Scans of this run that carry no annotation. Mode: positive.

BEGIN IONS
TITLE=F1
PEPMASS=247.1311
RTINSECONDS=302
247.130 100
229.074 13
147.116 12
245.156 12
184.137 9
133.073 9
204.118 8
149.128 8
105.071 8
229.162 8
245.200 8
115.050 8
234.108 8
187.145 7
217.073 7
245.003 7
145.097 7
148.117 7
149.063 7
215.057 7
162.115 7
245.110 7
143.036 6
179.106 6
236.113 6
130.076 6
134.976 6
195.073 6
203.065 6
245.212 6
171.113 6
197.072 6
131.088 6
135.115 6
162.133 6
245.050 6
END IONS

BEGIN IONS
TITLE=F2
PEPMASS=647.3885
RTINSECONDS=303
333.204 100
247.131 73
334.207 64
248.134 33
335.211 33
315.193 33
337.176 27
316.195 21
208.100 9
206.130 8
207.098 8
249.136 7
287.161 7
339.192 6
357.207 6
288.165 6
317.203 5
246.121 5
338.180 4
235.133 4
121.026 4
341.205 4
355.184 4
340.188 4
219.141 3
133.064 3
335.164 3
207.128 3
275.204 3
550.312 3
336.252 3
337.235 3
352.246 3
264.134 3
358.202 3
644.447 3
END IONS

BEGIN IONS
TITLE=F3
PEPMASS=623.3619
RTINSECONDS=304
315.194 100
316.197 23
333.205 13
334.209 8
207.100 6
247.133 5
349.171 5
287.173 3
293.208 3
623.364 3
331.159 3
248.130 3
211.112 2
275.201 2
335.225 2
208.101 2
309.198 2
END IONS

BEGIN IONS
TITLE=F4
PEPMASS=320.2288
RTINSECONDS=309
320.226 100
318.238 35
275.198 33
205.191 31
128.065 24
318.208 24
213.042 24
318.272 23
260.187 22
299.195 22
197.055 21
185.093 21
291.765 20
273.179 20
183.120 19
199.059 19
300.200 19
228.160 19
243.227 19
227.058 18
277.211 18
301.250 18
217.139 18
243.295 18
250.154 18
105.068 17
139.107 17
236.159 17
171.137 17
183.032 17
199.133 17
201.061 17
129.072 17
157.124 17
165.022 17
301.210 17
END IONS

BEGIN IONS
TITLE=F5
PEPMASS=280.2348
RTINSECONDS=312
109.101 100
123.116 75
95.085 57
280.235 50
261.218 44
278.216 34
237.186 31
195.139 28
187.145 25
137.134 24
179.140 23
110.107 23
135.115 22
107.087 22
223.167 22
197.043 20
162.138 18
191.142 15
106.070 15
236.173 15
173.132 14
145.968 14
240.043 14
119.087 13
151.114 13
159.118 13
199.004 13
255.072 13
258.133 13
111.122 13
171.038 13
125.099 13
177.168 13
181.120 13
211.074 13
124.118 12
END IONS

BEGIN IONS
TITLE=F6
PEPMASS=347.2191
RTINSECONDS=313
347.219 100
303.184 15
329.251 12
127.115 9
219.059 9
242.142 9
269.197 9
308.156 8
225.127 7
151.108 7
189.093 7
127.072 7
187.139 7
311.238 7
269.132 7
313.215 7
135.008 7
183.035 7
219.139 7
223.129 7
345.240 7
119.017 6
167.112 6
287.159 6
299.091 6
325.170 6
120.999 6
248.140 6
133.059 6
201.044 6
212.070 6
223.152 6
145.102 6
344.225 6
167.071 6
284.206 6
END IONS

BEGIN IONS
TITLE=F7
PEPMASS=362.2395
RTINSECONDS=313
362.237 100
359.216 41
323.146 39
319.186 31
360.221 29
343.224 28
117.964 23
311.137 23
276.167 22
261.205 22
169.018 21
201.157 21
328.244 21
249.173 21
163.112 20
351.730 20
267.069 19
202.149 19
221.022 19
322.193 19
327.228 19
216.065 18
143.083 18
157.101 18
162.059 18
217.160 18
251.092 18
132.995 17
187.144 17
203.161 17
293.102 17
344.175 17
351.241 17
195.101 17
131.088 16
146.101 16
END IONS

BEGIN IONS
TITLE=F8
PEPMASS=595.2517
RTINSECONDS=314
309.203 100
177.125 30
310.203 19
242.283 13
138.066 9
303.194 6
183.034 6
201.061 5
593.048 5
283.187 5
193.085 5
195.141 5
289.203 5
595.250 5
317.204 5
332.150 5
167.993 5
283.237 5
319.231 4
154.011 4
361.244 4
463.236 4
487.183 4
536.393 4
137.095 4
204.075 4
295.064 4
297.188 4
311.140 4
363.183 4
452.259 4
593.494 4
167.072 4
172.122 4
212.165 4
185.094 4
END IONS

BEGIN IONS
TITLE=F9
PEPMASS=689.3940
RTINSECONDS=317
357.202 100
358.204 27
361.170 21
365.212 18
271.127 18
272.131 16
339.195 16
379.184 16
361.231 15
373.172 15
206.116 13
325.161 13
380.251 12
198.064 12
231.101 12
275.193 12
689.388 12
176.082 11
319.230 11
254.002 11
351.204 11
270.121 11
340.197 11
171.103 10
359.201 10
248.156 10
314.075 10
383.189 10
320.135 10
497.281 10
307.193 10
435.654 10
186.054 9
208.098 9
233.119 9
287.173 9
END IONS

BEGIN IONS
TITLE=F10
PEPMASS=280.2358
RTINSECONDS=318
261.218 100
131.085 80
95.085 67
105.073 64
147.115 49
213.188 43
209.154 42
277.220 41
119.083 40
223.169 39
278.214 38
133.101 38
173.134 37
196.142 35
243.206 35
201.162 33
135.117 33
119.104 32
150.094 32
121.100 31
163.150 31
219.205 30
201.016 29
201.053 27
232.178 27
262.293 27
117.070 26
151.079 26
193.160 26
124.130 26
141.074 26
145.096 26
181.101 26
132.088 25
280.237 25
96.088 25
END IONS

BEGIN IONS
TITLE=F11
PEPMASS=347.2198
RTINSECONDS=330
347.221 100
345.202 33
173.131 9
279.182 7
159.038 7
191.074 7
257.114 6
326.268 6
113.862 6
214.051 6
179.090 6
181.093 6
331.266 6
145.020 5
247.063 5
247.204 5
195.087 5
267.216 5
146.058 5
264.937 5
331.124 5
285.130 5
235.130 5
188.142 5
202.028 5
231.097 5
202.070 4
229.077 4
327.192 4
133.068 4
263.158 4
279.139 4
260.180 4
329.121 4
331.189 4
END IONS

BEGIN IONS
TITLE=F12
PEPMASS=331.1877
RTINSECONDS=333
331.189 100
235.133 28
109.101 27
207.097 19
279.232 18
179.079 14
165.056 13
329.252 13
185.027 12
196.148 12
117.071 12
228.124 12
262.216 12
311.263 12
93.067 12
246.135 12
277.177 12
209.147 11
229.077 11
317.250 11
147.110 11
198.202 11
149.131 11
132.065 10
277.218 10
215.136 10
249.155 10
138.060 10
206.120 10
250.153 10
135.115 10
239.089 10
247.144 10
315.318 10
145.103 10
188.036 10
END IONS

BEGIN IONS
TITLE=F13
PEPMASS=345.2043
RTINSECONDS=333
345.204 100
249.147 48
343.224 40
250.158 39
105.072 35
296.194 32
245.123 30
137.060 26
325.215 22
221.105 21
185.130 20
231.133 18
221.156 17
195.079 16
323.108 16
105.037 16
133.064 15
235.090 15
60.000 15
295.253 15
327.221 15
171.079 14
249.191 14
287.109 14
334.199 14
185.090 14
343.183 14
129.063 14
217.199 14
241.238 14
267.164 14
239.098 13
104.978 13
249.217 13
297.178 13
147.094 13
END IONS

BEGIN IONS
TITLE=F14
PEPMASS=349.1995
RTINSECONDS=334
349.199 100
347.220 15
235.131 1
275.117 1
235.945 1
125.063 1
END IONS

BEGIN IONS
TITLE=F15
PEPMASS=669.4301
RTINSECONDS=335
357.200 100
335.218 55
349.199 36
206.128 35
358.200 27
359.221 26
336.223 23
350.198 23
228.108 17
247.126 16
191.069 15
347.220 13
287.163 12
317.206 11
360.224 11
269.113 11
325.215 11
339.192 10
245.112 10
337.174 10
187.095 10
361.234 10
221.153 9
245.027 9
229.107 9
208.109 9
477.341 9
373.185 9
192.069 8
259.126 8
373.156 8
157.034 8
205.120 8
482.175 8
347.273 8
488.172 8
END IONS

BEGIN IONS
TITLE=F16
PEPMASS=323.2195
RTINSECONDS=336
235.132 100
323.219 53
207.098 42
321.240 30
236.131 29
303.228 25
305.211 23
221.090 17
267.151 15
161.095 15
233.077 13
117.077 12
165.059 12
307.217 11
190.143 11
180.111 11
237.080 11
125.099 10
225.074 10
109.098 10
177.153 10
107.085 9
148.114 9
149.133 9
255.117 9
91.053 9
135.081 9
149.092 9
195.143 9
222.148 9
121.098 8
221.991 8
278.119 8
281.201 8
287.118 8
206.133 8
END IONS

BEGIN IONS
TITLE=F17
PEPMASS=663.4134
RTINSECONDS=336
349.197 100
351.188 19
350.204 17
333.180 12
311.158 11
239.097 10
334.180 8
221.085 8
275.117 8
257.105 8
293.143 8
251.095 7
369.194 7
296.156 7
155.989 6
199.032 6
269.105 6
337.226 6
263.143 6
489.290 6
365.232 5
222.080 5
302.125 5
422.226 5
317.216 5
181.050 5
195.068 5
287.113 5
339.246 5
304.128 5
351.263 5
149.097 5
191.064 5
319.228 5
325.154 4
265.216 4
END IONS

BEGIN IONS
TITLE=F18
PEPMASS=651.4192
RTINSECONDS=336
335.220 100
336.223 76
206.128 38
339.189 27
349.196 18
317.208 16
337.221 16
207.130 12
358.208 10
357.204 10
337.170 10
343.228 9
228.109 9
350.201 9
290.179 9
307.200 8
351.184 8
289.173 7
135.079 7
341.207 7
309.209 7
251.091 7
337.306 6
338.179 5
486.788 5
123.039 5
291.196 5
151.030 5
209.095 5
239.098 5
241.053 5
335.153 5
135.122 5
189.014 5
227.043 5
269.100 5
END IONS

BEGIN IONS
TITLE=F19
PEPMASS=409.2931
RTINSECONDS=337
409.293 100
335.217 22
333.174 8
317.203 8
351.181 8
407.182 8
279.249 6
240.010 6
255.063 6
289.176 6
329.240 5
268.078 5
373.273 5
327.210 5
143.000 5
293.133 5
212.032 5
215.034 5
375.252 5
389.273 5
352.290 5
407.229 5
248.168 4
319.221 4
223.134 4
247.169 4
297.256 4
307.130 4
367.152 4
249.144 4
237.142 4
406.271 4
183.983 4
191.011 4
226.983 4
325.168 4
END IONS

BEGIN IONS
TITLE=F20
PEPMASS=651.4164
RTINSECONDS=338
335.219 100
336.223 92
206.127 22
339.191 21
317.209 14
135.079 11
337.228 11
207.130 8
289.176 8
247.134 7
343.226 7
290.182 6
341.206 6
339.250 5
321.177 5
349.198 5
318.215 5
340.195 5
249.180 4
248.174 4
223.127 4
338.224 4
357.199 4
333.169 4
248.135 3
237.149 3
365.172 3
340.256 3
247.081 3
205.086 3
359.216 3
338.181 3
133.099 2
645.440 2
221.156 2
293.146 2
END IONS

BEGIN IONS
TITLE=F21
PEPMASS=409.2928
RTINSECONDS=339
409.292 100
335.219 17
351.187 7
367.161 7
237.184 5
275.209 4
121.100 4
199.152 4
289.152 4
212.099 4
141.067 4
237.123 4
149.133 4
249.182 4
175.083 4
389.256 4
294.156 3
309.118 3
383.135 3
318.211 3
155.073 3
279.156 3
311.145 3
365.216 3
177.129 3
190.162 3
203.180 3
206.059 3
257.053 3
271.055 3
276.783 3
341.151 3
90.015 3
212.145 3
213.149 3
269.139 3
END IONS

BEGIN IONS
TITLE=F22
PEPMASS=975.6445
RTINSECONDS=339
663.415 100
351.184 94
333.174 79
311.153 60
369.195 54
293.143 53
664.416 41
357.199 41
269.106 30
352.186 24
669.429 21
645.399 19
370.197 18
251.096 16
665.417 16
334.175 15
239.096 14
339.189 13
545.317 12
257.107 11
267.089 11
505.277 11
349.170 10
533.313 10
294.146 9
252.103 9
255.091 9
221.083 8
270.108 7
587.363 7
315.163 7
546.321 7
367.175 7
515.305 6
341.164 6
287.115 6
END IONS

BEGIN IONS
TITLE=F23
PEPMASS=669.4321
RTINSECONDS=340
357.201 100
359.218 60
335.218 47
358.206 27
360.222 13
313.176 12
336.222 10
151.035 9
339.190 9
311.160 8
228.108 7
289.177 6
312.162 6
361.232 6
299.159 5
191.067 5
206.126 4
248.175 4
270.156 4
257.113 3
259.130 3
229.113 3
203.103 3
318.215 3
201.086 3
247.129 3
271.165 3
145.022 2
317.210 2
290.176 2
273.178 2
END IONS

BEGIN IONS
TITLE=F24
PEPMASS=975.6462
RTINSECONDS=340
351.184 100
333.173 78
663.412 56
293.143 50
369.196 50
311.153 47
357.200 34
664.418 27
669.431 19
334.175 18
251.095 17
269.106 16
367.179 15
352.188 14
545.313 12
294.144 11
339.190 10
645.406 10
505.276 10
370.195 9
267.092 9
312.156 9
627.395 9
646.412 8
665.417 8
285.101 7
353.192 7
239.092 6
349.170 6
287.114 6
546.318 6
587.362 6
299.157 5
451.239 5
475.273 5
309.134 5
END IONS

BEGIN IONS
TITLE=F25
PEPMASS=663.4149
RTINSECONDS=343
351.185 100
333.173 94
293.143 83
369.197 50
311.157 40
352.192 39
335.219 33
349.148 28
349.199 25
350.152 24
353.225 21
367.160 21
334.180 20
315.159 20
351.251 19
294.144 17
355.184 16
661.415 15
661.371 13
350.196 12
370.197 12
366.147 11
604.333 11
223.131 11
331.179 11
317.204 11
365.130 10
387.204 10
255.131 10
212.033 10
281.145 10
627.364 10
305.209 10
335.173 10
339.162 10
199.066 9
END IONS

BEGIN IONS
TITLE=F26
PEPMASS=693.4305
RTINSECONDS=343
381.202 100
359.219 44
335.159 26
382.207 22
360.223 18
336.161 13
381.256 13
379.189 12
313.178 10
383.225 10
363.188 9
283.129 8
357.202 8
265.121 8
379.248 8
235.132 7
311.161 6
367.153 6
382.272 6
382.134 6
173.018 6
212.080 6
339.187 5
294.152 5
331.187 5
335.223 5
375.187 5
323.158 5
383.154 5
153.094 4
178.061 4
363.237 4
384.223 4
323.105 4
125.095 4
187.117 4
END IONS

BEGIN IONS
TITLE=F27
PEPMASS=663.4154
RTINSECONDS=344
351.184 100
311.154 79
333.174 71
369.194 59
293.141 56
312.157 31
349.146 29
334.182 25
335.218 22
249.117 21
327.149 20
355.182 18
259.090 17
347.222 17
378.146 17
309.129 17
294.142 17
352.188 17
353.226 16
366.142 16
359.220 16
267.125 15
273.080 15
367.163 15
367.233 15
487.271 15
336.220 15
229.075 14
315.160 14
183.115 14
305.216 14
349.194 14
587.363 14
627.403 13
233.150 13
291.113 12
END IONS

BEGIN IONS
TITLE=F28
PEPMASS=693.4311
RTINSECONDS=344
381.200 100
359.219 40
382.203 20
383.214 12
357.199 12
360.221 10
313.176 10
335.159 9
225.081 7
381.259 7
311.161 6
212.078 6
363.191 6
380.246 5
235.130 5
331.184 5
379.249 5
229.083 5
322.117 4
358.205 4
175.033 4
294.148 4
341.205 4
157.022 4
255.130 4
243.098 4
361.232 4
690.376 4
317.208 4
171.039 4
243.137 4
385.226 4
691.398 4
130.039 4
269.114 4
379.188 4
END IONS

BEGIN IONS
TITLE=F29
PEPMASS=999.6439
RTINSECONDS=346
357.173 100
375.183 83
317.144 59
687.412 57
333.172 45
351.184 43
369.194 35
691.408 32
339.190 32
229.077 28
358.176 24
381.200 24
688.409 24
318.143 23
334.174 20
211.063 19
223.067 18
529.287 17
667.372 17
352.187 16
376.185 16
335.153 15
347.158 15
349.165 15
311.154 14
379.182 14
645.402 14
693.427 14
392.188 13
373.166 13
669.416 13
692.414 13
363.186 13
217.081 12
247.085 12
263.098 12
END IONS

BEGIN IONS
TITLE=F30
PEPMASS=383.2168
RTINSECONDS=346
347.219 100
296.176 62
235.128 56
175.072 55
381.257 39
381.207 39
295.159 33
297.174 33
348.228 28
243.080 27
281.168 27
294.169 26
337.175 25
363.247 25
230.136 22
255.143 21
307.182 21
165.093 20
211.135 20
293.186 20
261.125 19
305.212 18
176.078 18
301.026 18
319.238 18
363.275 18
216.042 18
298.185 18
159.076 17
211.063 17
187.063 17
193.055 17
213.074 17
353.169 17
366.133 17
175.030 17
END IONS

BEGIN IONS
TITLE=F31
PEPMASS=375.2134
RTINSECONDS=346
375.211 100
329.167 31
357.175 23
336.252 18
373.198 18
131.085 17
187.077 17
318.143 16
277.220 16
331.188 12
351.188 12
355.229 12
119.084 12
152.966 11
355.263 11
101.005 11
309.240 11
317.139 11
175.112 11
317.257 11
120.042 10
132.005 10
166.097 10
179.154 10
325.219 10
327.243 10
117.072 10
226.195 10
147.113 10
197.133 10
267.170 10
107.081 9
173.058 9
359.224 9
121.017 9
209.110 9
END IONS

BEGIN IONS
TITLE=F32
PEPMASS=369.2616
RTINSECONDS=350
181.160 100
163.148 19
182.161 17
153.096 14
171.100 13
326.171 8
207.100 8
144.106 8
213.135 7
316.174 7
135.116 7
132.092 7
246.110 7
265.190 7
113.096 7
221.141 7
263.149 7
330.216 7
93.069 7
111.088 7
155.070 7
166.077 7
228.130 7
269.080 7
291.196 6
123.117 6
293.215 6
328.198 6
171.121 6
229.177 6
301.209 6
136.121 6
183.161 6
351.174 6
367.198 6
137.131 6
END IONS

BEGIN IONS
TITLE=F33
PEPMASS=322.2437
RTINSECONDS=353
322.240 100
302.219 74
219.171 69
163.148 53
320.230 50
174.980 49
186.139 45
263.255 43
145.104 42
186.098 41
237.157 41
257.190 39
141.070 38
197.141 38
210.092 38
125.099 37
153.089 37
155.038 36
247.182 36
147.062 35
187.111 35
221.150 35
105.064 34
131.092 34
199.152 34
184.123 34
226.165 33
241.130 33
258.190 33
279.129 33
301.070 33
132.091 32
277.220 32
193.124 31
223.167 31
283.207 31
END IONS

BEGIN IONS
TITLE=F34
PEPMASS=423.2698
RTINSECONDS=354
423.274 100
421.254 31
277.176 30
275.129 19
207.098 17
293.136 17
345.239 16
274.698 16
179.065 15
289.176 14
357.198 14
193.118 13
405.308 13
159.086 12
219.093 12
317.225 12
333.057 12
160.994 11
133.105 11
162.069 11
215.083 11
179.175 11
279.192 11
263.164 11
410.260 11
136.084 10
167.977 10
189.027 10
247.100 10
421.142 10
121.023 10
325.197 10
356.242 10
161.055 10
263.232 10
337.202 10
END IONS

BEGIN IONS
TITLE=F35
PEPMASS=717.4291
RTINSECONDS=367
361.233 100
381.203 77
383.217 66
384.215 33
253.076 23
382.202 21
172.048 19
381.164 18
362.241 15
365.211 15
217.085 15
214.130 14
715.400 14
359.217 13
363.182 13
245.116 12
366.211 12
381.260 12
265.122 12
205.084 11
378.240 11
397.147 11
379.193 10
387.182 10
184.113 10
275.163 10
206.145 9
424.231 9
148.090 9
362.297 9
376.241 9
139.037 9
358.229 9
385.227 9
211.034 9
261.125 9
END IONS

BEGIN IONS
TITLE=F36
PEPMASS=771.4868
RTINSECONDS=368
771.487 100
433.296 18
362.236 15
361.233 14
393.220 12
170.120 11
363.192 11
435.290 10
323.116 9
437.195 9
223.129 8
295.118 8
433.241 8
285.096 8
291.116 8
305.170 8
387.244 8
137.049 8
267.119 8
280.204 8
410.051 8
429.219 8
431.190 8
540.273 8
109.062 8
243.174 8
435.221 8
215.045 7
331.168 7
396.241 7
435.164 7
201.050 7
201.152 7
329.204 7
433.100 7
460.115 7
END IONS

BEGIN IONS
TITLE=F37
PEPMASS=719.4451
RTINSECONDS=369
361.234 100
381.198 55
383.217 47
385.231 41
217.082 29
382.205 27
384.223 24
205.083 24
362.237 20
365.206 19
253.086 18
364.191 18
363.248 18
363.196 17
331.161 17
381.275 16
359.217 16
243.065 16
407.212 14
118.006 13
367.219 12
405.223 12
175.072 12
511.386 12
364.258 12
392.206 11
366.211 11
244.156 11
258.120 11
379.183 11
216.112 10
250.154 10
258.197 10
379.242 10
202.064 10
218.088 10
END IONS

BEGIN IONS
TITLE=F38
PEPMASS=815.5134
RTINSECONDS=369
815.511 100
476.258 41
361.236 23
477.267 16
376.211 15
416.241 13
197.063 12
316.194 11
360.233 10
514.253 9
476.316 9
152.061 8
283.090 8
423.179 8
220.937 8
603.353 8
455.184 8
479.273 8
302.149 8
412.112 8
527.278 8
118.965 8
263.238 8
307.081 8
270.322 7
514.298 7
454.238 7
493.293 7
759.383 7
365.215 7
411.288 7
487.310 7
494.228 7
589.337 7
349.182 7
440.252 7
END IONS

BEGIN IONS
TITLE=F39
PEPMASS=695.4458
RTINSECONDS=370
361.234 100
359.219 71
191.068 29
362.239 16
360.222 14
381.200 9
383.218 8
341.207 8
215.137 4
235.130 4
273.146 4
163.073 4
385.231 4
342.211 4
384.220 3
363.187 3
382.203 3
257.115 3
192.071 3
357.176 3
363.242 3
285.136 2
159.035 2
393.192 2
121.026 2
245.112 2
357.208 2
399.183 2
END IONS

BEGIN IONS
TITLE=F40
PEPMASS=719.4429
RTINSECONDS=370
383.218 100
361.234 84
385.235 61
381.199 53
382.207 36
339.190 29
379.244 25
217.086 22
213.048 20
362.235 19
405.228 18
363.192 17
719.435 17
361.168 16
364.189 16
365.209 15
359.219 14
387.193 14
191.066 14
406.231 14
384.224 14
407.216 14
377.283 14
425.232 14
386.245 13
381.265 12
171.017 12
307.152 12
715.401 12
649.407 11
357.165 11
242.073 11
257.112 11
375.167 11
409.220 11
307.123 10
END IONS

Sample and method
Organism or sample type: Cyanobacteria
Mass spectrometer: maXis
Preparation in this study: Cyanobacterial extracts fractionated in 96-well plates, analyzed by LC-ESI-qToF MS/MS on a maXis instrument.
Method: LC-ESI-qToF MS/MS, maXis
Study: Cyanobacteria
Accession: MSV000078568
